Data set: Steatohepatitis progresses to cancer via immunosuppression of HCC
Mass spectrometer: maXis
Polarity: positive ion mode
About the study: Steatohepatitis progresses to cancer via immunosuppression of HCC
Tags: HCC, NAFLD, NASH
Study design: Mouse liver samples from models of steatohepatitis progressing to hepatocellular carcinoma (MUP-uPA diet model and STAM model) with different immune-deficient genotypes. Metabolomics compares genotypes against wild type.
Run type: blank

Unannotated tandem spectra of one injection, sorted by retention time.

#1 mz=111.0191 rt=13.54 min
- 88.002 ... 27
- 97.009 ... 100
- 101.104 ... 6
- 106.015 ... 15
- 109.017 ... 14

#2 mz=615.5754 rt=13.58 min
- 82.943 ... 5
- 107.958 ... 5
- 108.084 ... 6
- 158.960 ... 7
- 238.915 ... 6
- 283.277 ... 6
- 379.294 ... 6
- 573.343 ... 8
- 611.915 ... 6
- 612.161 ... 8
- 612.584 ... 5
- 613.207 ... 5
- 613.407 ... 7
- 615.575 ... 100

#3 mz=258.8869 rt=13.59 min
- 90.975 ... 100
- 103.035 ... 8
- 133.985 ... 10
- 158.957 ... 17
- 175.994 ... 16
- 190.984 ... 13
- 203.887 ... 5
- 218.960 ... 7
- 238.875 ... 8
- 252.904 ... 8
- 257.133 ... 12
- 257.157 ... 6

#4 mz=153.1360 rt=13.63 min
- 110.078 ... 3
- 112.088 ... 6
- 153.136 ... 100

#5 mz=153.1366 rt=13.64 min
- 93.069 ... 5
- 137.111 ... 6
- 153.137 ... 100

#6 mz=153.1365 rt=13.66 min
- 98.057 ... 5
- 111.091 ... 8
- 112.109 ... 9
- 153.134 ... 100

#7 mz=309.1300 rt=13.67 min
- 82.945 ... 11
- 90.977 ... 13
- 107.967 ... 15
- 128.951 ... 5
- 138.904 ... 11
- 193.038 ... 14
- 202.088 ... 8
- 247.249 ... 13
- 268.775 ... 15
- 270.275 ... 6
- 307.182 ... 13
- 309.127 ... 100

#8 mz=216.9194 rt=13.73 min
- 80.947 ... 100
- 82.943 ... 49
- 90.978 ... 91
- 109.073 ... 22
- 133.929 ... 13
- 176.920 ... 16
- 216.919 ... 7

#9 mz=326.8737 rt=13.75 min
- 90.975 ... 32
- 100.909 ... 14
- 126.069 ... 16
- 134.995 ... 15
- 158.963 ... 100
- 186.997 ... 13
- 233.895 ... 20
- 243.877 ... 13
- 261.886 ... 35
- 262.895 ... 18
- 279.887 ... 13
- 280.902 ... 16
- 284.124 ... 13
- 284.909 ... 13

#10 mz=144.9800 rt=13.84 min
- 121.965 ... 100
- 123.964 ... 18
- 131.958 ... 13
- 144.979 ... 71

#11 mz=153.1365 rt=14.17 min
- 109.077 ... 4
- 112.083 ... 5
- 135.073 ... 4
- 135.922 ... 5
- 141.064 ... 4
- 153.135 ... 100

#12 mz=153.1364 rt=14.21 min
- 109.036 ... 6
- 124.089 ... 3
- 153.136 ... 100

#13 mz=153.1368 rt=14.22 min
- 109.073 ... 4
- 110.068 ... 4
- 123.089 ... 3
- 133.927 ... 4
- 134.061 ... 3
- 153.136 ... 100

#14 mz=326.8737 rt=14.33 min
- 90.976 ... 100
- 123.093 ... 9
- 135.003 ... 10
- 158.961 ... 39
- 160.971 ... 12
- 182.162 ... 8
- 208.915 ... 12
- 258.891 ... 8
- 261.891 ... 14
- 279.894 ... 9
- 279.977 ... 8
- 284.903 ... 8
- 324.296 ... 11
- 325.322 ... 9

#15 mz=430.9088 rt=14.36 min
- 90.975 ... 27
- 102.077 ... 13
- 135.004 ... 12
- 148.923 ... 12
- 158.963 ... 15
- 185.055 ... 10
- 216.925 ... 22
- 226.949 ... 100
- 260.949 ... 15
- 298.985 ... 14
- 319.085 ... 12
- 389.218 ... 11
- 429.277 ... 20
- 429.314 ... 24

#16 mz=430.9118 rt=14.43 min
- 90.974 ... 31
- 156.010 ... 8
- 158.959 ... 23
- 159.114 ... 8
- 185.887 ... 9
- 226.947 ... 100
- 261.023 ... 8
- 296.857 ... 12
- 297.208 ... 8
- 340.102 ... 8
- 373.189 ... 11
- 386.989 ... 8
- 428.301 ... 14
- 429.279 ... 9

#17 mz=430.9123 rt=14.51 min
- 90.976 ... 23
- 104.007 ... 5
- 158.926 ... 5
- 158.962 ... 36
- 162.993 ... 5
- 184.886 ... 11
- 226.947 ... 100
- 228.927 ... 6
- 294.930 ... 9
- 362.927 ... 7
- 373.146 ... 5
- 428.310 ... 8
- 429.296 ... 9
- 429.332 ... 6

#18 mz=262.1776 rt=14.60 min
- 134.999 ... 12
- 135.080 ... 7
- 144.983 ... 5
- 146.069 ... 8
- 155.057 ... 11
- 178.126 ... 7
- 189.093 ... 15
- 207.099 ... 6
- 216.125 ... 5
- 220.163 ... 6
- 221.845 ... 7
- 245.164 ... 8
- 246.161 ... 6
- 262.176 ... 100

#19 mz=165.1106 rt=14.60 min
- 83.058 ... 8
- 123.092 ... 9
- 124.084 ... 16
- 125.075 ... 12
- 125.087 ... 18
- 148.034 ... 16
- 148.090 ... 32
- 165.113 ... 100

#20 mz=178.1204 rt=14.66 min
- 91.052 ... 3
- 101.867 ... 4
- 119.046 ... 17
- 137.914 ... 2
- 138.107 ... 4
- 153.954 ... 5
- 155.930 ... 3
- 162.096 ... 3
- 178.120 ... 100

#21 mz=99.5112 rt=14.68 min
- 74.935 ... 8
- 78.998 ... 9
- 84.997 ... 11
- 88.004 ... 54
- 89.002 ... 24
- 97.008 ... 100
- 97.089 ... 9
- 98.008 ... 12

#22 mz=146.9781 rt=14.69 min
- 104.043 ... 10
- 104.951 ... 11
- 105.954 ... 12
- 118.964 ... 37
- 119.972 ... 66
- 120.970 ... 15
- 121.969 ... 12
- 122.966 ... 10
- 123.965 ... 100
- 129.966 ... 20
- 130.957 ... 12
- 131.960 ... 16
- 133.956 ... 49
- 146.978 ... 99

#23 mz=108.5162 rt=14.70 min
- 78.001 ... 18
- 85.999 ... 11
- 87.004 ... 51
- 88.002 ... 21
- 95.010 ... 16
- 96.007 ... 20
- 97.010 ... 13
- 98.012 ... 100
- 98.944 ... 16
- 100.012 ... 22
- 100.895 ... 7
- 105.028 ... 14
- 106.016 ... 21

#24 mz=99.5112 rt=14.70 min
- 78.997 ... 21
- 83.997 ... 5
- 87.002 ... 16
- 88.003 ... 70
- 89.000 ... 12
- 89.995 ... 5
- 96.006 ... 19
- 97.009 ... 100
- 98.006 ... 42

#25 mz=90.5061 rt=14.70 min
- 77.999 ... 30
- 78.999 ... 23
- 87.003 ... 79
- 88.003 ... 100
- 89.001 ... 11

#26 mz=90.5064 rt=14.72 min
- 77.999 ... 11
- 78.998 ... 16
- 87.004 ... 100
- 88.004 ... 44

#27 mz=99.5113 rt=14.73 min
- 77.999 ... 12
- 78.999 ... 19
- 79.997 ... 7
- 87.003 ... 100
- 88.003 ... 52
- 89.001 ... 6
- 90.946 ... 6
- 96.009 ... 56
- 97.008 ... 61
- 98.008 ... 9

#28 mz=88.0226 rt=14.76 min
- 75.996 ... 14
- 76.912 ... 12
- 76.928 ... 17
- 76.998 ... 13
- 78.000 ... 69
- 82.994 ... 28
- 86.007 ... 100

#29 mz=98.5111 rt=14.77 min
- 77.998 ... 9
- 78.999 ... 5
- 86.005 ... 6
- 87.004 ... 100
- 88.003 ... 10
- 90.946 ... 6
- 96.008 ... 50
- 97.008 ... 6

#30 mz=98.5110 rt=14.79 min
- 77.999 ... 32
- 82.996 ... 5
- 86.004 ... 5
- 87.003 ... 100
- 88.005 ... 8
- 89.008 ... 6
- 90.947 ... 8
- 95.011 ... 5
- 96.009 ... 61
- 97.007 ... 15

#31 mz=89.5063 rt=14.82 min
- 77.998 ... 18
- 86.005 ... 5
- 87.003 ... 100

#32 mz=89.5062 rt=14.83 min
- 77.998 ... 14
- 86.005 ... 6
- 87.004 ... 100

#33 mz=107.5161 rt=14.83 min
- 75.011 ... 10
- 77.000 ... 9
- 84.015 ... 11
- 86.006 ... 100
- 93.019 ... 27
- 95.011 ... 43
- 96.006 ... 26
- 97.949 ... 21
- 99.013 ... 10

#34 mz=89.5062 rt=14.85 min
- 77.998 ... 13
- 86.005 ... 8
- 87.004 ... 100

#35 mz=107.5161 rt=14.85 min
- 77.002 ... 26
- 84.015 ... 65
- 86.005 ... 100
- 87.003 ... 13
- 93.018 ... 39
- 95.012 ... 76
- 96.009 ... 23
- 97.948 ... 62
- 99.963 ... 12
- 104.006 ... 24
- 106.015 ... 16

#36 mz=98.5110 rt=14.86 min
- 77.999 ... 15
- 82.996 ... 5
- 86.006 ... 6
- 87.003 ... 100
- 88.004 ... 8
- 95.012 ... 9
- 96.008 ... 57

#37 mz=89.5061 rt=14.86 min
- 77.999 ... 13
- 86.006 ... 8
- 87.004 ... 100

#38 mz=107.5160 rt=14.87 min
- 77.001 ... 13
- 82.981 ... 6
- 84.015 ... 15
- 85.005 ... 13
- 85.898 ... 15
- 86.006 ... 100
- 86.980 ... 15
- 87.003 ... 14
- 94.015 ... 9
- 95.010 ... 48
- 96.008 ... 11
- 96.023 ... 15
- 97.952 ... 12

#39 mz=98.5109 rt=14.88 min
- 78.000 ... 20
- 86.006 ... 14
- 87.003 ... 100
- 88.006 ... 5
- 90.946 ... 6
- 95.011 ... 5
- 96.008 ... 58

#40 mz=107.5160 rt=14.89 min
- 75.010 ... 26
- 77.005 ... 19
- 79.941 ... 9
- 84.013 ... 6
- 86.006 ... 100
- 87.004 ... 12
- 88.952 ... 9
- 90.901 ... 8
- 93.020 ... 56
- 95.012 ... 84
- 96.010 ... 37
- 97.952 ... 8
- 98.014 ... 15

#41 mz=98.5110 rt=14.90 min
- 77.998 ... 16
- 86.006 ... 7
- 87.004 ... 100
- 95.010 ... 8
- 96.008 ... 60
- 97.006 ... 5

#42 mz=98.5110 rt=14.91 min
- 77.998 ... 19
- 86.006 ... 5
- 87.003 ... 100
- 88.004 ... 6
- 90.008 ... 4
- 90.946 ... 8
- 96.009 ... 60
- 97.008 ... 6

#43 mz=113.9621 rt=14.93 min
- 90.947 ... 23
- 100.942 ... 9
- 108.958 ... 3
- 113.962 ... 100

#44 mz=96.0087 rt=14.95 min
- 77.999 ... 15
- 86.006 ... 15
- 87.004 ... 100
- 90.947 ... 6
- 96.009 ... 38

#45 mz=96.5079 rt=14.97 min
- 77.998 ... 14
- 86.005 ... 14
- 87.004 ... 100
- 90.946 ... 11

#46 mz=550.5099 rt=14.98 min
- 95.010 ... 7
- 113.961 ... 9
- 115.960 ... 31
- 133.970 ... 17
- 508.419 ... 7
- 517.997 ... 20
- 526.993 ... 98
- 527.495 ... 36
- 527.993 ... 25
- 528.099 ... 7
- 537.494 ... 13
- 538.499 ... 100
- 539.002 ... 32
- 539.500 ... 18

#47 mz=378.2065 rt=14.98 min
- 127.992 ... 15
- 133.104 ... 16
- 180.884 ... 13
- 213.199 ... 14
- 277.088 ... 17
- 296.780 ... 12
- 321.828 ... 17
- 329.352 ... 14
- 335.164 ... 55
- 337.184 ... 16
- 341.238 ... 13
- 353.172 ... 21
- 355.193 ... 100
- 356.190 ... 27

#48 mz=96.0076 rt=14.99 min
- 77.002 ... 5
- 77.999 ... 20
- 86.006 ... 23
- 87.004 ... 100
- 90.948 ... 7
- 96.009 ... 31

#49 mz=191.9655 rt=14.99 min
- 79.054 ... 12
- 90.947 ... 19
- 121.966 ... 14
- 132.958 ... 22
- 135.047 ... 16
- 136.949 ... 10
- 142.954 ... 10
- 146.973 ... 13
- 148.951 ... 11
- 148.989 ... 14
- 164.983 ... 100
- 165.021 ... 15
- 173.984 ... 23
- 178.961 ... 11

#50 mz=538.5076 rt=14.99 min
- 226.890 ... 18
- 274.827 ... 15
- 335.164 ... 21
- 336.806 ... 30
- 351.146 ... 15
- 438.766 ... 20
- 457.124 ... 16
- 476.108 ... 20
- 498.114 ... 23
- 510.001 ... 100
- 515.133 ... 21
- 516.153 ... 21
- 519.013 ... 45
- 521.808 ... 18

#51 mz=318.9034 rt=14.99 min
- 127.859 ... 16
- 180.885 ... 48
- 200.868 ... 16
- 249.882 ... 100
- 255.915 ... 16
- 260.874 ... 17
- 267.891 ... 86
- 268.898 ... 15
- 270.855 ... 19
- 270.894 ... 16
- 277.878 ... 18
- 278.886 ... 22
- 295.893 ... 61
- 296.894 ... 23

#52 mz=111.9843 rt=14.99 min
- 77.999 ... 16
- 87.004 ... 100
- 88.004 ... 7
- 90.947 ... 12
- 96.009 ... 29
- 97.009 ... 9
- 99.012 ... 6
- 99.947 ... 22
- 109.943 ... 5

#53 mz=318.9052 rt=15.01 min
- 180.886 ... 40
- 195.873 ... 23
- 226.891 ... 23
- 231.876 ... 25
- 249.880 ... 38
- 255.894 ... 26
- 260.877 ... 32
- 267.891 ... 100
- 276.889 ... 28
- 277.878 ... 31
- 290.907 ... 57
- 293.895 ... 27
- 295.822 ... 23
- 295.888 ... 95

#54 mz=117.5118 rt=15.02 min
- 74.936 ... 61
- 85.007 ... 34
- 85.945 ... 33
- 90.945 ... 37
- 92.948 ... 39
- 94.010 ... 35
- 98.017 ... 49
- 98.975 ... 31
- 102.942 ... 33
- 104.939 ... 30
- 108.960 ... 53
- 111.967 ... 61
- 113.962 ... 100
- 115.963 ... 90

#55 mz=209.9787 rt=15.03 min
- 84.960 ... 100
- 88.953 ... 29
- 113.963 ... 16
- 118.964 ... 17
- 125.984 ... 61
- 143.996 ... 24
- 148.972 ... 20
- 162.005 ... 22
- 168.949 ... 16
- 168.979 ... 24
- 174.887 ... 16
- 178.917 ... 17
- 186.966 ... 17
- 207.982 ... 20

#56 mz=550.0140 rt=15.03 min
- 115.959 ... 14
- 133.966 ... 14
- 525.992 ... 6
- 526.503 ... 4
- 526.988 ... 81
- 527.492 ... 27
- 529.490 ... 5
- 536.988 ... 5
- 537.502 ... 5
- 538.015 ... 6
- 538.432 ... 5
- 538.496 ... 100
- 539.004 ... 22
- 540.492 ... 9
